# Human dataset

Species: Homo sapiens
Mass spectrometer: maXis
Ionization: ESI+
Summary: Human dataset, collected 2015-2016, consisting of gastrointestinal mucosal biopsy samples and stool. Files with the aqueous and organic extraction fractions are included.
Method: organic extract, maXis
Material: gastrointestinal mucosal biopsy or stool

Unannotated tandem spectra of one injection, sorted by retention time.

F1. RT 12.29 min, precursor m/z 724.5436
Ion m/z | abundance
----- | -----
119.0871 | 0.07
131.0869 | 0.06
133.1040 | 0.07
184.0772 | 0.69
185.0796 | 0.10
203.1830 | 0.12
266.2901 | 0.12
269.2320 | 0.08
279.2736 | 0.13
330.2870 | 0.06
361.2815 | 1.00
362.2841 | 0.26
364.2690 | 0.30
583.5216 | 0.08

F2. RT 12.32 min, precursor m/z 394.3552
Ion m/z | abundance
----- | -----
57.9012 | 0.01
106.0665 | 0.01
134.0987 | 0.16
135.1022 | 0.02
174.9969 | 0.01
313.1752 | 0.01
322.2608 | 0.01
323.2667 | 0.04
324.2716 | 0.01
394.3554 | 1.00

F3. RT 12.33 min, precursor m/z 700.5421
Ion m/z | abundance
----- | -----
109.1017 | 0.07
135.1188 | 0.09
184.0771 | 0.22
263.2419 | 0.07
266.2897 | 0.08
279.2733 | 0.14
311.2644 | 0.27
312.2678 | 0.07
337.2804 | 1.00
338.2840 | 0.23
339.2952 | 0.31
364.2689 | 0.24
559.5179 | 0.07
563.5128 | 0.08

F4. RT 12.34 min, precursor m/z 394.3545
Ion m/z | abundance
----- | -----
59.0916 | 0.01
106.0649 | 0.01
113.1510 | 0.01
134.0992 | 0.18
135.1033 | 0.02
174.9905 | 0.01
213.8721 | 0.01
236.1723 | 0.01
281.2211 | 0.01
322.2587 | 0.02
323.2636 | 0.03
324.2721 | 0.01
337.2832 | 0.01
394.3540 | 1.00

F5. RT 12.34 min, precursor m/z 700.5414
Ion m/z | abundance
----- | -----
109.1025 | 0.07
184.0779 | 0.10
266.2891 | 0.09
279.2748 | 0.10
306.2844 | 0.05
311.2639 | 0.27
312.2676 | 0.08
337.2801 | 1.00
338.2832 | 0.29
339.2934 | 0.22
364.2678 | 0.16
365.2726 | 0.04
390.2828 | 0.05
559.5203 | 0.07

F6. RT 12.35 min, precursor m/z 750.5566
Ion m/z | abundance
----- | -----
135.1205 | 0.05
184.0767 | 1.00
185.0794 | 0.20
266.2897 | 0.04
279.2723 | 0.08
361.2792 | 0.08
364.2672 | 0.16
385.2801 | 0.06
387.2965 | 0.65
388.2998 | 0.16
389.3017 | 0.05
606.5635 | 0.06
609.5311 | 0.04
747.5896 | 0.06

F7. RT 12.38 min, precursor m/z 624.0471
Ion m/z | abundance
----- | -----
393.9777 | 0.04
413.9831 | 0.02
415.9801 | 0.02
455.9978 | 0.03
476.0014 | 0.04
477.9995 | 0.06
540.0164 | 0.13
558.0269 | 0.04
622.0426 | 1.00
624.0437 | 0.02

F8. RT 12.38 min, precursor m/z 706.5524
Ion m/z | abundance
----- | -----
125.0016 | 0.04
184.0771 | 1.00
185.0780 | 0.08
257.2548 | 0.04
280.2726 | 0.03
313.2781 | 0.12
314.2874 | 0.09
339.2920 | 0.08
340.2976 | 0.14
341.3084 | 0.03
392.3005 | 0.04
562.5297 | 0.04
563.5128 | 0.18
564.5157 | 0.11

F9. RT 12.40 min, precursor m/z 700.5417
Ion m/z | abundance
----- | -----
109.1019 | 0.04
184.0757 | 0.04
245.2286 | 0.04
263.2432 | 0.05
266.2888 | 0.09
279.2742 | 0.13
306.2854 | 0.05
311.2645 | 0.10
337.2806 | 1.00
338.2837 | 0.27
339.2929 | 0.09
364.2682 | 0.22
365.2708 | 0.04
559.5167 | 0.06

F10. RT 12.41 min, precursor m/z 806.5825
Ion m/z | abundance
----- | -----
146.9842 | 0.55
184.0770 | 1.00
185.0792 | 0.04
246.0922 | 0.04
601.5320 | 0.14
602.5325 | 0.06
623.5122 | 0.31
624.5150 | 0.15
625.5192 | 0.04
747.5068 | 0.27
748.5100 | 0.11
749.5157 | 0.04
751.5369 | 0.04
806.5817 | 0.36

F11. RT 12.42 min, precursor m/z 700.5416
Ion m/z | abundance
----- | -----
109.1027 | 0.04
121.1022 | 0.04
263.2416 | 0.04
266.2887 | 0.09
279.2736 | 0.11
306.2845 | 0.04
311.2635 | 0.08
337.2803 | 1.00
338.2828 | 0.21
339.2925 | 0.11
364.2682 | 0.16
365.2710 | 0.05
559.5178 | 0.05
560.5196 | 0.04

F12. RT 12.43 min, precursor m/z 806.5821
Ion m/z | abundance
----- | -----
146.9841 | 0.79
184.0770 | 1.00
185.0798 | 0.06
467.2594 | 0.05
601.5292 | 0.21
602.5313 | 0.07
623.5124 | 0.56
624.5165 | 0.24
625.5224 | 0.05
627.5450 | 0.06
747.5071 | 0.43
748.5110 | 0.22
749.5161 | 0.06
806.5805 | 0.60

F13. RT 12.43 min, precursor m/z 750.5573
Ion m/z | abundance
----- | -----
135.1179 | 0.04
184.0768 | 1.00
185.0811 | 0.15
203.1823 | 0.06
279.2727 | 0.05
361.2801 | 0.40
362.2856 | 0.12
363.2903 | 0.04
364.2713 | 0.04
387.2968 | 0.25
388.3021 | 0.06
390.2841 | 0.11
606.5602 | 0.04
747.5884 | 0.05

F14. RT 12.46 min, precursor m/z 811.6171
Ion m/z | abundance
----- | -----
125.0002 | 0.03
146.9845 | 0.22
184.0770 | 1.00
185.0788 | 0.06
605.5623 | 0.06
624.5189 | 0.05
627.5426 | 0.12
628.5487 | 0.04
751.5345 | 0.10
752.5424 | 0.04
807.5872 | 0.03
808.5967 | 0.06
809.5930 | 0.04
811.6168 | 0.10

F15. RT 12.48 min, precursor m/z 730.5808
Ion m/z | abundance
----- | -----
121.1007 | 0.03
125.0023 | 0.03
184.0764 | 1.00
185.0793 | 0.05
307.3011 | 0.04
337.2784 | 0.13
338.2838 | 0.06
339.2955 | 0.28
340.2975 | 0.10
367.3246 | 0.06
392.2979 | 0.05
589.5286 | 0.12
590.5296 | 0.08
591.5407 | 0.06

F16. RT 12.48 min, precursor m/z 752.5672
Ion m/z | abundance
----- | -----
105.0711 | 0.09
119.0866 | 0.12
133.1022 | 0.10
157.1030 | 0.09
184.0760 | 0.35
203.1830 | 0.13
292.3037 | 0.13
361.2798 | 1.00
362.2836 | 0.29
387.2963 | 0.22
388.2978 | 0.11
390.2828 | 0.40
609.5347 | 0.09
611.5491 | 0.11

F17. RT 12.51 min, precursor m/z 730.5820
Ion m/z | abundance
----- | -----
121.1024 | 0.04
184.0761 | 1.00
185.0773 | 0.06
263.2424 | 0.04
307.3034 | 0.05
337.2791 | 0.19
338.2836 | 0.07
339.2949 | 0.36
340.2984 | 0.14
367.3271 | 0.06
392.2973 | 0.10
550.5712 | 0.05
589.5271 | 0.18
590.5315 | 0.06

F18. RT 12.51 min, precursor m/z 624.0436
Ion m/z | abundance
----- | -----
393.9775 | 0.03
415.9783 | 0.03
455.9958 | 0.03
476.0028 | 0.04
477.9974 | 0.06
540.0148 | 0.13
541.0172 | 0.02
558.0264 | 0.05
622.0406 | 1.00
624.0435 | 0.03

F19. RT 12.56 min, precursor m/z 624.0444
Ion m/z | abundance
----- | -----
393.9775 | 0.03
413.9821 | 0.02
415.9779 | 0.02
455.9942 | 0.03
476.0014 | 0.04
477.9979 | 0.04
540.0145 | 0.12
558.0248 | 0.05
622.0400 | 1.00
624.0430 | 0.02

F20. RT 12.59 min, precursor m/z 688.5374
Ion m/z | abundance
----- | -----
135.1200 | 0.12
184.0763 | 1.00
251.2377 | 0.14
252.2716 | 0.12
265.2523 | 0.12
280.2681 | 0.13
282.2800 | 0.11
311.2622 | 0.70
312.2656 | 0.12
325.2780 | 0.56
326.2817 | 0.25
339.2977 | 0.37
547.5258 | 0.17
551.5127 | 0.27

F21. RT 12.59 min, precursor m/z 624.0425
Ion m/z | abundance
----- | -----
393.9761 | 0.03
413.9839 | 0.03
455.9942 | 0.03
476.0016 | 0.03
477.9976 | 0.05
540.0147 | 0.12
558.0270 | 0.04
622.0405 | 1.00
624.0435 | 0.03

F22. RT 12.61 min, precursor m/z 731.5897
Ion m/z | abundance
----- | -----
135.1192 | 0.06
184.0755 | 1.00
185.0792 | 0.10
337.2776 | 0.17
338.2830 | 0.06
339.2948 | 0.67
340.2977 | 0.18
363.2947 | 0.05
364.3026 | 0.09
365.3015 | 0.04
367.3241 | 0.07
392.3005 | 0.07
589.5265 | 0.06
589.5623 | 0.06

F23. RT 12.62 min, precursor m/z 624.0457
Ion m/z | abundance
----- | -----
393.9782 | 0.04
413.9831 | 0.03
455.9954 | 0.03
476.0022 | 0.03
477.9978 | 0.06
540.0164 | 0.15
541.0165 | 0.02
558.0243 | 0.06
622.0408 | 1.00
624.0441 | 0.03

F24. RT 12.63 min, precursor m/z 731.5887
Ion m/z | abundance
----- | -----
135.1162 | 0.05
184.0761 | 1.00
185.0787 | 0.06
307.3033 | 0.09
337.2790 | 0.08
338.2834 | 0.05
339.2952 | 0.56
340.2990 | 0.22
363.2948 | 0.07
364.2953 | 0.13
367.3248 | 0.07
392.2991 | 0.10
587.5441 | 0.05
589.5560 | 0.05

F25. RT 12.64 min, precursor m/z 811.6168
Ion m/z | abundance
----- | -----
146.9836 | 0.06
184.0761 | 1.00
185.0810 | 0.13
208.0027 | 0.05
267.2721 | 0.02
552.5211 | 0.03
605.5626 | 0.05
624.5117 | 0.03
625.5153 | 0.02
627.5407 | 0.03
628.5461 | 0.02
751.5480 | 0.04
811.6175 | 0.05

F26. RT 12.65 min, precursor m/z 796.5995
Ion m/z | abundance
----- | -----
107.0915 | 0.04
131.0899 | 0.04
146.9842 | 0.13
184.0762 | 1.00
185.0800 | 0.14
247.2097 | 0.05
335.4090 | 0.04
601.5192 | 0.03
608.5720 | 0.04
623.5106 | 0.03
652.5492 | 0.04
653.5632 | 0.06
654.5576 | 0.08
794.5699 | 0.04

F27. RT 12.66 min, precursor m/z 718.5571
Ion m/z | abundance
----- | -----
125.0003 | 0.03
184.0766 | 1.00
185.0789 | 0.07
239.2409 | 0.03
265.2562 | 0.04
308.2988 | 0.04
309.3015 | 0.02
339.2925 | 0.02
577.5289 | 0.50
578.5319 | 0.20
579.5356 | 0.07

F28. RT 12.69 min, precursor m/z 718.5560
Ion m/z | abundance
----- | -----
109.1029 | 0.04
125.0025 | 0.02
135.1195 | 0.03
184.0771 | 1.00
185.0797 | 0.06
239.2420 | 0.05
265.2576 | 0.06
308.3012 | 0.04
309.3032 | 0.03
313.2802 | 0.03
339.2944 | 0.04
577.5310 | 0.84
578.5344 | 0.32
579.5386 | 0.06

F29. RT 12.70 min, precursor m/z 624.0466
Ion m/z | abundance
----- | -----
393.9790 | 0.03
413.9846 | 0.02
455.9967 | 0.03
476.0035 | 0.03
477.9987 | 0.05
540.0173 | 0.12
541.0212 | 0.02
558.0284 | 0.04
622.0432 | 1.00
624.0466 | 0.03

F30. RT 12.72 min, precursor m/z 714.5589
Ion m/z | abundance
----- | -----
111.1171 | 0.03
184.0779 | 0.62
239.2418 | 0.06
265.2577 | 0.04
280.2990 | 0.03
308.3029 | 0.07
313.2801 | 0.05
325.2834 | 0.05
337.2816 | 0.20
338.2830 | 0.06
339.2948 | 0.06
378.2879 | 0.04
577.5320 | 1.00
578.5382 | 0.03

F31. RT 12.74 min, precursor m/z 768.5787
Ion m/z | abundance
----- | -----
107.0881 | 0.02
109.1045 | 0.02
121.1025 | 0.02
125.0060 | 0.03
146.9865 | 0.03
184.0784 | 1.00
185.0824 | 0.07
203.1851 | 0.03
330.2901 | 0.03
341.3148 | 0.17
342.3176 | 0.06
627.5516 | 0.30
628.5560 | 0.20
629.5579 | 0.03

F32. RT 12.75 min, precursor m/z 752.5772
Ion m/z | abundance
----- | -----
107.0879 | 0.12
109.1045 | 0.08
147.1217 | 0.08
184.0787 | 0.17
187.1539 | 0.08
361.2820 | 0.15
363.2981 | 1.00
364.3012 | 0.29
387.2991 | 0.21
389.3133 | 0.14
390.2879 | 0.27
392.3031 | 0.09
611.5596 | 0.17
707.5274 | 0.08

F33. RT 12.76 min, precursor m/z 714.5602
Ion m/z | abundance
----- | -----
109.1035 | 0.07
121.1036 | 0.06
123.1198 | 0.07
184.0789 | 0.67
239.2432 | 0.06
265.2581 | 0.10
308.3044 | 0.07
313.2791 | 0.05
325.2812 | 0.07
337.2818 | 0.30
339.2982 | 0.11
378.2866 | 0.08
577.5352 | 1.00
578.5308 | 0.09

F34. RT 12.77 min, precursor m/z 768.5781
Ion m/z | abundance
----- | -----
133.1044 | 0.03
135.1256 | 0.02
146.9889 | 0.03
184.0784 | 1.00
185.0822 | 0.06
203.1868 | 0.07
270.2370 | 0.03
330.2891 | 0.06
341.3148 | 0.17
342.3179 | 0.08
361.2891 | 0.03
627.5540 | 0.36
628.5540 | 0.22
629.5612 | 0.05

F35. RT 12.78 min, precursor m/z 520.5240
Ion m/z | abundance
----- | -----
110.1049 | 0.06
119.0852 | 0.05
135.1279 | 0.05
157.1554 | 0.06
184.0825 | 0.05
252.2713 | 0.13
256.2738 | 0.05
264.2758 | 1.00
265.2785 | 0.18
266.2851 | 0.08
282.2864 | 0.16
374.1393 | 0.05
502.4818 | 0.05
520.5234 | 0.05

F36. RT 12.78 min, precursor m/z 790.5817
Ion m/z | abundance
----- | -----
109.1055 | 0.06
125.0015 | 0.05
164.0122 | 0.03
184.0788 | 1.00
185.0822 | 0.11
186.0855 | 0.03
354.3072 | 0.03
603.5521 | 0.03
605.5692 | 0.17
606.5693 | 0.09
611.5098 | 0.04
653.5650 | 0.03
747.5156 | 0.02
788.6339 | 0.08

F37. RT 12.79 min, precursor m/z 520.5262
Ion m/z | abundance
----- | -----
109.0917 | 0.02
125.0027 | 0.04
184.0787 | 0.04
206.2094 | 0.02
247.2418 | 0.02
252.2774 | 0.09
253.2762 | 0.03
256.2697 | 0.03
257.2715 | 0.02
264.2769 | 1.00
265.2812 | 0.18
282.2901 | 0.16
283.2861 | 0.04

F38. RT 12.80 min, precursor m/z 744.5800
Ion m/z | abundance
----- | -----
184.0795 | 1.00
185.0820 | 0.07
265.2613 | 0.05
308.3050 | 0.03
339.3026 | 0.04
603.5546 | 0.28
604.5581 | 0.13
605.5671 | 0.05
742.5964 | 0.04

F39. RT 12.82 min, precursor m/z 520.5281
Ion m/z | abundance
----- | -----
252.2773 | 0.14
253.2785 | 0.03
264.2778 | 1.00
265.2813 | 0.21
266.2854 | 0.02
282.2883 | 0.15
283.2907 | 0.03
520.5253 | 0.02

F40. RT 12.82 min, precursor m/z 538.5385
Ion m/z | abundance
----- | -----
252.2776 | 0.11
264.2788 | 1.00
265.2816 | 0.17
282.2892 | 0.16
283.2923 | 0.03
520.5262 | 0.02

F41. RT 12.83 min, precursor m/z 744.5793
Ion m/z | abundance
----- | -----
107.0893 | 0.03
109.1059 | 0.03
121.1058 | 0.03
125.0029 | 0.05
184.0796 | 1.00
185.0831 | 0.05
247.2507 | 0.04
265.2615 | 0.07
308.3064 | 0.07
339.3010 | 0.05
603.5543 | 0.48
604.5589 | 0.22
605.5646 | 0.10
742.5988 | 0.06

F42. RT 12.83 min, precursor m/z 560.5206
Ion m/z | abundance
----- | -----
95.0850 | 0.04
107.0564 | 0.04
114.0956 | 0.04
137.1044 | 0.03
155.1069 | 0.03
214.1488 | 0.04
225.1126 | 0.03
262.2567 | 0.04
269.0899 | 0.03
302.3156 | 0.05
500.4453 | 0.04
555.9466 | 0.04
557.5742 | 0.04
560.5219 | 1.00

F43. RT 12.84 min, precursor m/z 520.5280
Ion m/z | abundance
----- | -----
95.0889 | 0.02
109.1037 | 0.02
184.0802 | 0.03
252.2772 | 0.14
253.2768 | 0.03
254.2835 | 0.02
256.2675 | 0.04
264.2779 | 1.00
265.2802 | 0.28
282.2898 | 0.20
283.2920 | 0.02

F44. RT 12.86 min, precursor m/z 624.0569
Ion m/z | abundance
----- | -----
393.9865 | 0.03
413.9903 | 0.02
415.9885 | 0.02
456.0034 | 0.04
476.0091 | 0.03
478.0058 | 0.06
540.0259 | 0.11
541.0270 | 0.02
558.0363 | 0.04
622.0521 | 1.00
624.0562 | 0.02

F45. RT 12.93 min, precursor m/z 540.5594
Ion m/z | abundance
----- | -----
252.2784 | 0.14
256.2752 | 0.36
264.2800 | 1.00
265.2840 | 0.34
266.2951 | 0.34
267.2968 | 0.09
282.2923 | 0.19
283.2950 | 0.10
284.3087 | 0.59
285.3098 | 0.23
302.3198 | 0.16
504.5361 | 0.08
522.5480 | 0.66
523.5493 | 0.40

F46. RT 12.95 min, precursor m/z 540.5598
Ion m/z | abundance
----- | -----
254.2950 | 0.12
256.2751 | 0.57
257.2775 | 0.09
264.2793 | 0.10
266.2961 | 0.56
267.2996 | 0.10
284.3073 | 1.00
285.3110 | 0.20
302.3182 | 0.16
504.5367 | 0.09
505.5402 | 0.05
522.5479 | 0.98
523.5510 | 0.31
524.5555 | 0.07

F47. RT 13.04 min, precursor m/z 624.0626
Ion m/z | abundance
----- | -----
331.9675 | 0.02
351.9749 | 0.02
393.9893 | 0.04
413.9959 | 0.03
415.9933 | 0.02
456.0079 | 0.03
476.0163 | 0.05
478.0117 | 0.05
540.0307 | 0.14
558.0425 | 0.06
622.0594 | 1.00
624.0617 | 0.03

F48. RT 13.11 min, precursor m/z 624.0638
Ion m/z | abundance
----- | -----
331.9692 | 0.03
393.9902 | 0.05
413.9938 | 0.03
415.9913 | 0.03
456.0082 | 0.03
476.0149 | 0.04
478.0116 | 0.06
540.0319 | 0.14
558.0428 | 0.05
622.0588 | 1.00
624.0624 | 0.04

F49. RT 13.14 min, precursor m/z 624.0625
Ion m/z | abundance
----- | -----
331.9700 | 0.03
393.9895 | 0.05
413.9956 | 0.03
456.0105 | 0.03
476.0168 | 0.04
478.0124 | 0.05
540.0307 | 0.16
541.0355 | 0.02
558.0420 | 0.05
622.0590 | 1.00
624.0632 | 0.02

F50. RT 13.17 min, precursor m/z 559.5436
Ion m/z | abundance
----- | -----
97.1011 | 0.02
207.1384 | 0.02
308.3531 | 0.03
326.3689 | 0.02
347.1519 | 0.03
448.4319 | 0.02
499.2743 | 0.02
503.2887 | 0.02
503.8641 | 0.02
515.4292 | 0.03
557.4245 | 0.02
557.4724 | 0.02
557.5070 | 0.04
559.5430 | 1.00

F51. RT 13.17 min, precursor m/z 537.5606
Ion m/z | abundance
----- | -----
155.0372 | 0.07
179.0804 | 0.07
215.1011 | 0.07
228.0990 | 0.07
256.2703 | 0.09
264.2815 | 0.26
269.0805 | 0.07
281.3089 | 0.16
282.2921 | 1.00
283.2977 | 0.32
299.3209 | 0.24
300.3170 | 0.10
375.3966 | 0.07
535.3492 | 0.36

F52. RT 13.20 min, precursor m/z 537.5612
Ion m/z | abundance
----- | -----
149.1468 | 0.10
247.2521 | 0.10
252.2829 | 0.10
264.2839 | 0.21
266.2948 | 0.09
281.3053 | 0.32
282.2928 | 1.00
283.2964 | 0.27
284.3053 | 0.14
287.1252 | 0.12
300.3134 | 0.14
508.3457 | 0.09
535.3507 | 0.58
535.5038 | 0.10

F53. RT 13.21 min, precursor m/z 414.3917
Ion m/z | abundance
----- | -----
109.0665 | 0.15
110.0778 | 0.13
116.0549 | 0.13
128.1521 | 0.13
253.1664 | 0.10
272.2171 | 0.12
280.0887 | 0.12
298.2898 | 0.12
303.2541 | 0.10
314.0871 | 0.15
323.2133 | 0.13
335.1469 | 0.09
355.2434 | 0.10
414.3965 | 1.00

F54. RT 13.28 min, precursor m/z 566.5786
Ion m/z | abundance
----- | -----
236.2493 | 0.16
237.2490 | 0.03
237.2871 | 0.03
252.2812 | 0.20
253.2853 | 0.03
254.2691 | 0.08
264.2826 | 1.00
265.2849 | 0.18
266.2877 | 0.04
282.2941 | 0.14
284.3100 | 0.03
530.5602 | 0.03
548.5657 | 0.03
553.8721 | 0.03

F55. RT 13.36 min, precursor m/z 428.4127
Ion m/z | abundance
----- | -----
106.0288 | 0.04
184.0911 | 0.07
185.0850 | 0.04
193.1212 | 0.04
227.1595 | 0.04
233.1637 | 0.04
275.2549 | 0.05
302.1602 | 0.04
311.2144 | 0.04
313.1356 | 0.04
383.3138 | 0.05
399.0869 | 0.06
400.2672 | 0.04
428.4134 | 1.00

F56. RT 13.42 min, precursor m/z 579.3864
Ion m/z | abundance
----- | -----
116.0583 | 0.11
140.0824 | 0.12
163.1623 | 0.13
181.1288 | 0.09
272.1676 | 0.09
313.0486 | 0.11
331.1544 | 0.12
369.8718 | 0.12
453.2343 | 0.08
539.3772 | 0.09
540.2870 | 0.11
576.3887 | 0.09
576.4602 | 0.15
579.3784 | 1.00

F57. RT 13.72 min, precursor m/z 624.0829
Ion m/z | abundance
----- | -----
245.9571 | 0.03
274.9559 | 0.02
333.9771 | 0.03
394.0019 | 0.06
415.9995 | 0.03
456.0266 | 0.05
476.0322 | 0.06
478.0285 | 0.04
540.0488 | 0.11
541.0510 | 0.03
558.0638 | 0.05
622.0798 | 1.00
622.1993 | 0.02
624.0848 | 0.04

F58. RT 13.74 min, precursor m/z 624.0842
Ion m/z | abundance
----- | -----
269.9590 | 0.04
289.9635 | 0.02
331.9794 | 0.03
351.9849 | 0.03
393.9990 | 0.08
414.0104 | 0.03
476.0275 | 0.04
478.0309 | 0.03
479.0216 | 0.03
540.0470 | 0.19
541.0497 | 0.05
558.0638 | 0.06
622.0791 | 1.00
624.0793 | 0.03

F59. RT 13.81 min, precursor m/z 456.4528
Ion m/z | abundance
----- | -----
136.0340 | 0.08
161.1493 | 0.11
170.1180 | 0.08
193.1710 | 0.12
195.0765 | 0.11
286.2263 | 0.09
291.2623 | 0.10
319.2161 | 0.09
338.1599 | 0.09
343.2379 | 0.12
380.7822 | 0.12
408.2505 | 0.08
422.4577 | 0.08
456.4526 | 1.00

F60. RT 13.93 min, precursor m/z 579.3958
Ion m/z | abundance
----- | -----
183.0791 | 0.10
185.0992 | 0.08
205.1377 | 0.12
287.1327 | 0.14
319.1782 | 0.07
328.2985 | 0.10
357.1924 | 0.07
387.1952 | 0.08
437.2545 | 0.07
530.9883 | 0.09
576.4117 | 0.07
577.3718 | 0.08
577.4288 | 0.09
579.3904 | 1.00
